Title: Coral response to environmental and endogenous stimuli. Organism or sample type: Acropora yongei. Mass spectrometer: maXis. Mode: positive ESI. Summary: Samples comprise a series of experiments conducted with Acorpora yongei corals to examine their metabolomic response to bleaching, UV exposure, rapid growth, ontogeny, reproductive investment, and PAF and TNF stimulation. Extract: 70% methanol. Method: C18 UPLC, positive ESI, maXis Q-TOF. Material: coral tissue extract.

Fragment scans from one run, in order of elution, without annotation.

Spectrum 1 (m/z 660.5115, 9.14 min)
598.455 ... 18.24%; 522.970 ... 8.95%; 520.508 ... 17.91%; 519.493 ... 42.80%; 518.493 ... 100.00%; 502.487 ... 19.90%; 501.487 ... 26.54%; 500.482 ... 40.80%; 488.091 ... 8.46%; 393.289 ... 8.62%; 317.904 ... 7.96%; 281.264 ... 9.29%; 280.261 ... 8.62%; 263.253 ... 12.27%; 262.935 ... 8.46%; 262.255 ... 50.39%; 252.957 ... 8.95%; 252.874 ... 17.08%; 245.227 ... 9.45%; 201.956 ... 9.62%; 161.136 ... 9.95%; 111.111 ... 9.12%

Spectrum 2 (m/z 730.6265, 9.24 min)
662.383 ... 10.10%; 527.408 ... 10.10%; 502.838 ... 9.31%; 462.286 ... 11.68%; 455.885 ... 12.08%; 431.267 ... 11.49%; 413.262 ... 10.50%; 394.298 ... 59.23%; 393.372 ... 10.89%; 393.295 ... 100.00%; 363.301 ... 8.91%; 358.175 ... 10.10%; 345.129 ... 9.50%; 323.134 ... 11.88%; 320.861 ... 8.72%; 289.927 ... 10.30%; 270.979 ... 9.31%; 226.949 ... 20.20%; 200.959 ... 8.72%; 193.090 ... 9.90%; 184.888 ... 11.49%; 150.972 ... 8.91%

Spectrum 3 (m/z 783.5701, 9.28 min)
780.635 ... 15.67%; 779.596 ... 12.16%; 764.565 ... 16.49%; 550.334 ... 12.16%; 505.890 ... 12.16%; 454.844 ... 12.98%; 446.921 ... 16.76%; 430.911 ... 18.92%; 414.269 ... 25.15%; 413.329 ... 16.76%; 413.265 ... 41.36%; 395.298 ... 14.60%; 394.305 ... 26.49%; 393.296 ... 100.00%; 389.234 ... 15.67%; 378.913 ... 20.28%; 326.901 ... 12.98%; 310.931 ... 13.78%; 200.950 ... 15.14%; 184.076 ... 53.22%; 174.956 ... 12.71%; 158.958 ... 15.14%

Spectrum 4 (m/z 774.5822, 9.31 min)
774.593 ... 100.00%; 771.757 ... 14.59%; 771.494 ... 15.48%; 673.821 ... 13.99%; 592.494 ... 14.28%; 591.439 ... 15.48%; 543.413 ... 14.88%; 504.870 ... 14.88%; 480.304 ... 16.08%; 429.899 ... 13.10%; 413.285 ... 15.77%; 369.894 ... 14.88%; 359.849 ... 16.37%; 346.282 ... 15.17%; 282.894 ... 14.28%; 281.851 ... 15.17%; 228.957 ... 22.62%; 226.948 ... 14.88%; 221.150 ... 13.10%; 215.142 ... 19.35%; 104.107 ... 15.77%; 90.975 ... 14.88%

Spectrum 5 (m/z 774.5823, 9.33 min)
774.585 ... 100.00%; 771.624 ... 12.68%; 706.389 ... 11.46%; 644.484 ... 10.97%; 598.773 ... 11.71%; 519.361 ... 15.12%; 446.903 ... 14.88%; 401.927 ... 11.22%; 383.900 ... 12.68%; 383.308 ... 13.66%; 362.924 ... 12.19%; 355.171 ... 15.37%; 353.897 ... 11.46%; 336.930 ... 14.39%; 294.925 ... 11.95%; 286.925 ... 16.35%; 265.960 ... 11.95%; 226.953 ... 23.90%; 216.918 ... 13.90%; 200.953 ... 13.90%; 158.958 ... 10.73%; 90.971 ... 12.93%

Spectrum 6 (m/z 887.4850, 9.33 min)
821.500 ... 16.55%; 820.502 ... 64.89%; 819.501 ... 100.00%; 817.606 ... 27.81%; 684.926 ... 16.88%; 558.152 ... 15.23%; 557.273 ... 19.53%; 544.925 ... 18.54%; 543.746 ... 16.22%; 540.901 ... 19.53%; 536.319 ... 14.58%; 519.157 ... 14.90%; 514.908 ... 16.55%; 504.846 ... 16.55%; 492.399 ... 17.88%; 472.905 ... 19.20%; 416.150 ... 18.87%; 379.914 ... 17.88%; 378.913 ... 15.56%; 338.933 ... 14.90%; 226.953 ... 17.55%; 216.924 ... 16.88%

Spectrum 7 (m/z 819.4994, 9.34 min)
819.504 ... 100.00%; 817.599 ... 10.97%; 816.595 ... 12.41%; 816.576 ... 13.67%; 759.504 ... 12.41%; 757.541 ... 11.87%; 757.497 ... 21.58%; 749.541 ... 9.89%; 747.325 ... 8.63%; 633.527 ... 10.61%; 517.292 ... 15.11%; 486.321 ... 15.83%; 462.200 ... 10.61%; 420.988 ... 8.81%; 411.859 ... 9.53%; 394.889 ... 9.17%; 362.929 ... 9.71%; 306.905 ... 9.35%; 294.941 ... 10.79%; 218.916 ... 10.07%; 184.072 ... 9.53%; 158.970 ... 10.79%

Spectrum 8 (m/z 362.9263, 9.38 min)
361.327 ... 11.56%; 361.239 ... 42.64%; 361.191 ... 18.33%; 351.099 ... 11.56%; 317.244 ... 18.33%; 307.233 ... 17.93%; 301.100 ... 15.94%; 294.943 ... 15.15%; 294.140 ... 16.34%; 263.212 ... 20.72%; 241.069 ... 16.34%; 226.950 ... 13.55%; 226.885 ... 21.13%; 205.159 ... 19.53%; 193.154 ... 7.17%; 182.891 ... 23.91%; 158.963 ... 100.00%; 158.016 ... 25.11%; 151.035 ... 20.33%; 149.024 ... 9.96%; 96.085 ... 7.57%

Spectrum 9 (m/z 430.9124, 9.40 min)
429.310 ... 15.41%; 393.297 ... 16.04%; 383.152 ... 8.49%; 312.307 ... 17.30%; 311.299 ... 11.63%; 305.181 ... 11.95%; 302.250 ... 12.57%; 240.929 ... 21.39%; 226.955 ... 35.52%; 159.966 ... 13.53%; 158.964 ... 100.00%; 150.130 ... 18.24%; 119.004 ... 17.61%; 101.021 ... 16.98%

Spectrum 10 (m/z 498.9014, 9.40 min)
497.265 ... 15.27%; 497.230 ... 12.10%; 479.271 ... 15.84%; 386.162 ... 12.39%; 369.299 ... 12.10%; 339.172 ... 12.96%; 333.246 ... 12.10%; 331.204 ... 15.84%; 314.266 ... 13.55%; 293.131 ... 12.68%; 271.107 ... 12.96%; 270.049 ... 15.27%; 247.160 ... 12.68%; 230.931 ... 14.40%; 226.952 ... 57.08%; 224.081 ... 13.26%; 192.021 ... 14.99%; 174.067 ... 12.10%; 158.964 ... 100.00%; 135.000 ... 12.68%; 109.096 ... 16.14%; 90.977 ... 28.81%

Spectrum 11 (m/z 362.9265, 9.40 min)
361.242 ... 29.04%; 361.213 ... 19.36%; 345.246 ... 17.98%; 345.139 ... 21.20%; 334.242 ... 18.44%; 333.250 ... 25.81%; 331.255 ... 18.89%; 319.182 ... 20.74%; 307.229 ... 20.74%; 251.171 ... 20.29%; 232.057 ... 27.19%; 231.960 ... 25.81%; 226.955 ... 22.12%; 207.958 ... 17.51%; 205.158 ... 27.19%; 184.888 ... 22.59%; 159.966 ... 31.34%; 158.964 ... 100.00%; 149.100 ... 17.51%; 149.022 ... 19.82%; 137.134 ... 26.28%; 90.979 ... 30.42%

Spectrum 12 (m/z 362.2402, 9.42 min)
362.239 ... 100.00%; 360.358 ... 7.85%; 358.332 ... 4.75%; 346.197 ... 7.03%; 334.260 ... 12.60%; 333.231 ... 8.26%; 305.208 ... 10.53%; 273.178 ... 9.09%; 265.214 ... 7.03%; 230.057 ... 8.06%; 226.947 ... 7.44%; 205.154 ... 9.71%; 191.070 ... 6.20%; 180.148 ... 13.84%; 178.129 ... 9.71%; 158.964 ... 16.74%; 135.116 ... 9.09%; 124.085 ... 14.67%; 123.083 ... 12.81%; 90.977 ... 12.40%; 47.046 ... 5.79%

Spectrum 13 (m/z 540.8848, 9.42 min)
380.344 ... 9.91%; 336.239 ... 9.61%; 334.144 ... 15.61%; 321.208 ... 15.61%; 319.918 ... 14.42%; 319.260 ... 13.21%; 281.126 ... 14.71%; 280.912 ... 9.61%; 277.932 ... 12.61%; 271.283 ... 12.31%; 269.082 ... 13.82%; 242.941 ... 12.61%; 238.907 ... 10.21%; 237.117 ... 13.51%; 224.978 ... 14.11%; 218.963 ... 18.02%; 200.952 ... 100.00%; 184.888 ... 12.61%; 174.950 ... 17.71%; 172.096 ... 17.11%; 151.995 ... 15.92%; 124.895 ... 14.71%

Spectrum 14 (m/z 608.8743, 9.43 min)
589.407 ... 11.99%; 543.500 ... 18.93%; 519.284 ... 12.30%; 495.269 ... 18.93%; 425.027 ... 13.24%; 409.221 ... 19.24%; 393.292 ... 12.94%; 374.915 ... 18.30%; 365.176 ... 15.14%; 341.025 ... 11.67%; 336.934 ... 14.20%; 335.156 ... 13.56%; 323.230 ... 12.30%; 268.944 ... 16.09%; 255.240 ... 15.14%; 252.877 ... 12.30%; 226.959 ... 16.09%; 223.060 ... 12.94%; 204.235 ... 13.24%; 201.958 ... 32.18%; 200.951 ... 100.00%; 158.960 ... 13.24%

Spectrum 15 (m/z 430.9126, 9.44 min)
429.375 ... 10.37%; 429.255 ... 8.15%; 428.297 ... 15.81%; 410.325 ... 11.11%; 410.127 ... 8.15%; 393.880 ... 10.13%; 393.303 ... 11.11%; 390.219 ... 8.89%; 331.308 ... 9.38%; 307.137 ... 9.63%; 297.302 ... 8.39%; 294.930 ... 8.64%; 282.108 ... 10.62%; 281.182 ... 9.14%; 263.128 ... 10.37%; 226.950 ... 64.94%; 217.120 ... 15.31%; 184.882 ... 11.11%; 161.009 ... 10.13%; 158.962 ... 100.00%; 109.100 ... 14.32%; 90.974 ... 13.83%

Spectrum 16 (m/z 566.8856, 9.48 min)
565.339 ... 17.72%; 565.299 ... 33.18%; 564.821 ... 14.09%; 564.641 ... 11.36%; 564.282 ... 15.91%; 531.422 ... 24.55%; 522.396 ... 15.91%; 519.439 ... 15.45%; 518.451 ... 10.46%; 452.034 ... 15.00%; 312.332 ... 23.18%; 295.360 ... 11.82%; 294.934 ... 26.37%; 292.902 ... 15.00%; 283.269 ... 17.72%; 278.244 ... 12.27%; 267.120 ... 15.00%; 226.951 ... 100.00%; 200.956 ... 20.00%; 171.108 ... 23.18%; 158.965 ... 93.65%; 90.973 ... 22.73%

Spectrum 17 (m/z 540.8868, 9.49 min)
539.366 ... 9.94%; 539.333 ... 19.56%; 539.301 ... 10.58%; 538.779 ... 16.99%; 538.592 ... 14.75%; 538.368 ... 15.06%; 475.384 ... 9.94%; 394.718 ... 12.50%; 336.934 ... 17.94%; 329.081 ... 16.03%; 285.837 ... 8.97%; 280.913 ... 13.46%; 266.974 ... 18.59%; 257.266 ... 11.22%; 238.938 ... 15.06%; 226.951 ... 17.94%; 217.194 ... 14.10%; 200.951 ... 100.00%; 135.007 ... 19.23%; 132.962 ... 19.56%; 107.962 ... 12.50%; 96.038 ... 7.37%

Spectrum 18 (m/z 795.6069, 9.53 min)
728.834 ... 5.86%; 543.302 ... 6.59%; 524.819 ... 6.35%; 488.896 ... 5.37%; 395.811 ... 5.74%; 393.297 ... 5.62%; 375.232 ... 6.71%; 357.930 ... 6.10%; 343.142 ... 5.86%; 336.930 ... 5.62%; 335.856 ... 6.84%; 335.178 ... 5.49%; 310.920 ... 7.57%; 261.140 ... 6.96%; 259.913 ... 7.69%; 243.939 ... 6.96%; 226.947 ... 15.62%; 202.967 ... 7.57%; 200.959 ... 6.71%; 185.075 ... 8.54%; 184.074 ... 100.00%; 158.959 ... 5.86%

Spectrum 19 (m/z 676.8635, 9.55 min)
603.381 ... 13.15%; 582.871 ... 9.98%; 557.661 ... 13.38%; 532.498 ... 9.52%; 493.851 ... 11.11%; 482.275 ... 11.34%; 430.809 ... 11.57%; 405.936 ... 10.43%; 405.323 ... 13.61%; 396.294 ... 11.34%; 388.854 ... 12.02%; 362.849 ... 13.83%; 336.926 ... 42.19%; 333.923 ... 12.70%; 311.145 ... 12.47%; 303.207 ... 11.34%; 257.935 ... 11.11%; 243.942 ... 9.30%; 226.954 ... 17.00%; 200.951 ... 100.00%; 195.097 ... 9.30%; 158.964 ... 13.38%

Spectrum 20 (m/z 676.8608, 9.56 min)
657.510 ... 16.83%; 599.873 ... 14.48%; 573.481 ... 18.52%; 565.242 ... 19.86%; 558.939 ... 15.49%; 532.501 ... 15.49%; 503.440 ... 19.86%; 404.925 ... 21.22%; 394.298 ... 16.83%; 393.293 ... 22.56%; 363.126 ... 16.83%; 359.890 ... 18.86%; 336.921 ... 40.75%; 334.002 ... 25.24%; 307.211 ... 14.82%; 281.090 ... 16.83%; 276.279 ... 20.87%; 270.979 ... 20.87%; 268.952 ... 19.53%; 208.889 ... 17.18%; 200.952 ... 100.00%; 135.072 ... 17.18%

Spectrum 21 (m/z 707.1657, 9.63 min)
707.172 ... 100.00%; 705.514 ... 18.32%; 660.346 ... 19.93%; 642.926 ... 18.65%; 640.406 ... 23.79%; 559.368 ... 18.01%; 557.895 ... 18.65%; 430.916 ... 19.62%; 410.862 ... 17.69%; 378.303 ... 18.01%; 371.893 ... 18.01%; 364.865 ... 19.29%; 353.161 ... 19.93%; 296.915 ... 18.97%; 294.937 ... 33.13%; 233.120 ... 18.97%; 226.951 ... 52.73%; 200.954 ... 39.87%; 174.956 ... 17.36%; 160.972 ... 16.72%; 158.964 ... 30.86%; 123.939 ... 17.36%

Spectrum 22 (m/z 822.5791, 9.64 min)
820.482 ... 36.03%; 765.522 ... 36.03%; 764.534 ... 100.00%; 763.517 ... 55.88%; 754.497 ... 36.77%; 678.553 ... 39.70%; 667.227 ... 37.51%; 645.487 ... 38.98%; 642.911 ... 37.51%; 639.504 ... 41.91%; 490.874 ... 42.65%; 481.226 ... 44.86%; 446.938 ... 35.29%; 446.899 ... 39.70%; 412.902 ... 38.98%; 411.880 ... 41.17%; 393.293 ... 49.26%; 378.903 ... 38.98%; 275.899 ... 47.05%; 226.953 ... 72.06%; 184.072 ... 35.29%; 160.962 ... 38.98%

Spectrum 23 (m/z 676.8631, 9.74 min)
546.848 ... 8.88%; 537.335 ... 12.18%; 514.878 ... 11.42%; 455.894 ... 9.39%; 446.900 ... 11.42%; 443.252 ... 12.18%; 404.918 ... 11.17%; 393.301 ... 14.21%; 393.214 ... 10.91%; 379.764 ... 10.66%; 378.915 ... 11.68%; 338.850 ... 10.15%; 336.933 ... 43.90%; 295.939 ... 10.91%; 291.260 ... 10.66%; 269.935 ... 10.66%; 268.926 ... 9.90%; 226.952 ... 21.57%; 217.931 ... 12.18%; 200.952 ... 100.00%; 174.998 ... 12.70%; 123.935 ... 11.17%

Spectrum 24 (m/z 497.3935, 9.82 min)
497.396 ... 100.00%; 494.560 ... 2.50%; 466.209 ... 2.36%; 455.287 ... 2.45%; 455.257 ... 2.94%; 408.225 ... 2.40%; 381.282 ... 2.75%; 360.854 ... 2.85%; 322.895 ... 2.94%; 321.865 ... 2.55%; 294.934 ... 5.35%; 292.083 ... 2.75%; 279.235 ... 2.40%; 277.180 ... 2.40%; 253.926 ... 4.96%; 252.875 ... 4.17%; 226.951 ... 9.37%; 192.941 ... 2.55%; 171.004 ... 2.75%; 159.966 ... 2.89%; 158.963 ... 17.47%; 107.964 ... 2.99%

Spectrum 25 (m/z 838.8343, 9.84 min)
782.578 ... 17.57%; 775.540 ... 15.88%; 769.025 ... 16.55%; 715.801 ... 16.21%; 540.879 ... 16.89%; 500.903 ... 16.89%; 498.883 ... 17.57%; 498.394 ... 20.28%; 430.913 ... 44.92%; 394.308 ... 16.89%; 383.309 ... 15.20%; 362.924 ... 71.29%; 355.022 ... 15.20%; 299.021 ... 20.95%; 298.161 ... 15.20%; 294.933 ... 18.58%; 270.861 ... 17.91%; 254.929 ... 16.21%; 227.953 ... 21.96%; 226.950 ... 100.00%; 200.950 ... 37.84%; 158.963 ... 21.96%

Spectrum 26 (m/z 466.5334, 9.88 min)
466.537 ... 100.00%; 464.363 ... 9.31%; 464.311 ... 12.66%; 464.221 ... 8.75%; 406.188 ... 9.31%; 396.310 ... 9.50%; 391.172 ... 9.12%; 389.273 ... 8.75%; 346.065 ... 9.50%; 329.212 ... 9.31%; 295.152 ... 9.50%; 271.317 ... 9.31%; 247.999 ... 8.56%; 244.290 ... 9.69%; 242.287 ... 12.66%; 226.953 ... 12.29%; 200.946 ... 10.99%; 190.931 ... 10.99%; 176.061 ... 8.38%; 135.001 ... 9.31%; 128.963 ... 9.87%; 107.964 ... 13.22%

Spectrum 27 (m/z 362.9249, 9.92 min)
361.235 ... 47.40%; 360.347 ... 44.32%; 347.160 ... 48.46%; 319.189 ... 45.37%; 317.123 ... 49.47%; 309.157 ... 60.80%; 303.126 ... 46.39%; 289.140 ... 46.39%; 284.295 ... 39.16%; 261.194 ... 49.47%; 235.105 ... 45.37%; 232.057 ... 53.61%; 231.076 ... 41.23%; 226.948 ... 100.00%; 219.098 ... 38.13%; 201.989 ... 38.13%; 201.133 ... 49.47%; 178.163 ... 49.47%; 158.963 ... 56.70%; 123.081 ... 39.16%; 107.076 ... 43.30%; 104.964 ... 44.32%

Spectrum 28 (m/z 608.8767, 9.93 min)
606.370 ... 9.27%; 577.371 ... 8.28%; 561.566 ... 10.43%; 493.787 ... 9.11%; 434.131 ... 9.44%; 337.130 ... 8.28%; 337.100 ... 9.94%; 326.907 ... 8.28%; 294.936 ... 7.45%; 270.978 ... 8.78%; 265.954 ... 8.11%; 239.963 ... 7.45%; 226.952 ... 10.43%; 225.059 ... 8.11%; 219.024 ... 9.27%; 217.085 ... 9.77%; 202.001 ... 8.28%; 200.952 ... 100.00%; 184.882 ... 9.11%; 158.960 ... 8.61%; 149.095 ... 7.62%; 135.003 ... 9.11%

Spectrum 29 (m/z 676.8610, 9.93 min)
617.437 ... 6.55%; 597.372 ... 6.55%; 514.899 ... 6.70%; 505.379 ... 8.44%; 495.092 ... 6.84%; 475.418 ... 7.57%; 472.909 ... 6.99%; 466.311 ... 7.86%; 404.913 ... 7.86%; 399.210 ... 7.14%; 336.924 ... 23.73%; 308.887 ... 6.26%; 307.235 ... 7.57%; 270.972 ... 6.26%; 270.867 ... 7.28%; 270.304 ... 9.90%; 268.935 ... 6.40%; 226.953 ... 12.51%; 200.951 ... 100.00%; 172.106 ... 6.40%; 135.003 ... 7.28%; 133.980 ... 6.26%

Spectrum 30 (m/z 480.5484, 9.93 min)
480.550 ... 100.00%; 478.552 ... 14.44%; 442.292 ... 8.40%; 426.885 ... 8.66%; 409.253 ... 16.80%; 392.278 ... 8.92%; 308.332 ... 14.44%; 299.819 ... 12.34%; 298.346 ... 13.92%; 297.209 ... 15.75%; 277.139 ... 5.77%; 252.143 ... 11.02%; 242.284 ... 8.66%; 223.132 ... 12.07%; 216.930 ... 13.92%; 216.856 ... 9.45%; 193.120 ... 15.22%; 191.024 ... 11.29%; 184.888 ... 12.07%; 150.122 ... 4.20%; 124.895 ... 19.95%
